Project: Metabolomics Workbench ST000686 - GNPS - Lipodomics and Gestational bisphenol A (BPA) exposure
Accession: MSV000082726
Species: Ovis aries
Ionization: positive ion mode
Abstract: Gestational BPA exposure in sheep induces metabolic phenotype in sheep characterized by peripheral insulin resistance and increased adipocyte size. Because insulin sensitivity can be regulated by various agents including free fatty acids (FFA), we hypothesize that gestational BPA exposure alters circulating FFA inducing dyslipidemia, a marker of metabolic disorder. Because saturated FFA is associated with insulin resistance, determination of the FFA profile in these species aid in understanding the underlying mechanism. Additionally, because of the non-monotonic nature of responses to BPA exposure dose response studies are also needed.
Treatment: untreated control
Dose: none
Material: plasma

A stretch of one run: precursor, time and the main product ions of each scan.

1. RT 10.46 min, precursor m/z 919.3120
strong (>30%): 613.8923 614.8959
medium (5-30%): 612.8857 615.8989

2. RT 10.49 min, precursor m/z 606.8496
strong (>30%): 606.8486
weak (<5%): 95.0858 265.2531 265.2722 267.2733 268.2699 270.2763 529.8978 588.5989 604.6240 604.6587

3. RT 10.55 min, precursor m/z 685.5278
strong (>30%): 685.5285
weak (<5%): 135.1158 342.0137 369.3507 370.3651

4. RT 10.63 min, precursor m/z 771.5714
strong (>30%): 343.1947 369.3519
weak (<5%): 711.5352

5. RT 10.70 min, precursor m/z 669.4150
strong (>30%): 370.3553 371.3590 372.3628
medium (5-30%): 147.1169 369.3511

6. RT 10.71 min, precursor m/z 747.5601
strong (>30%): 369.3529 747.5598
medium (5-30%): 319.1946 379.2166
weak (<5%): 147.1175 161.1315 175.1498 243.2100 259.2427 287.2724 337.2054 687.5418 745.1515

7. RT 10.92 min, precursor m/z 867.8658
strong (>30%): 579.5342 580.5375

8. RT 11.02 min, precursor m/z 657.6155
strong (>30%): 657.6152
medium (5-30%): 289.2716 369.3508 370.3558
weak (<5%): 135.1167 147.1162 161.1306 175.1478 189.1630 243.2106

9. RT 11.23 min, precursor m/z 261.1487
strong (>30%): 98.9751 99.9793 159.0318 242.9773
medium (5-30%): 93.0714 95.0869 107.0835 121.0997 140.0022 141.0041 163.1500 201.0302 201.0613 244.1662

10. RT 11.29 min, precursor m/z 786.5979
strong (>30%): 786.6004
medium (5-30%): 184.0731

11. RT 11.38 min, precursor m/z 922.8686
strong (>30%): 922.8792
medium (5-30%): 551.5027 579.5346 607.5649 621.5815 635.5955 649.6128 663.6265
weak (<5%): 523.4717 537.4872 565.5179 593.5497 677.6447

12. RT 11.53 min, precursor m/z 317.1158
strong (>30%): 256.9635 317.1143
medium (5-30%): 98.9756 274.9744 299.1606
weak (<5%): 80.9482 88.1138 196.8661 196.9403 214.9545 257.1415 257.2505 271.2093 299.1982
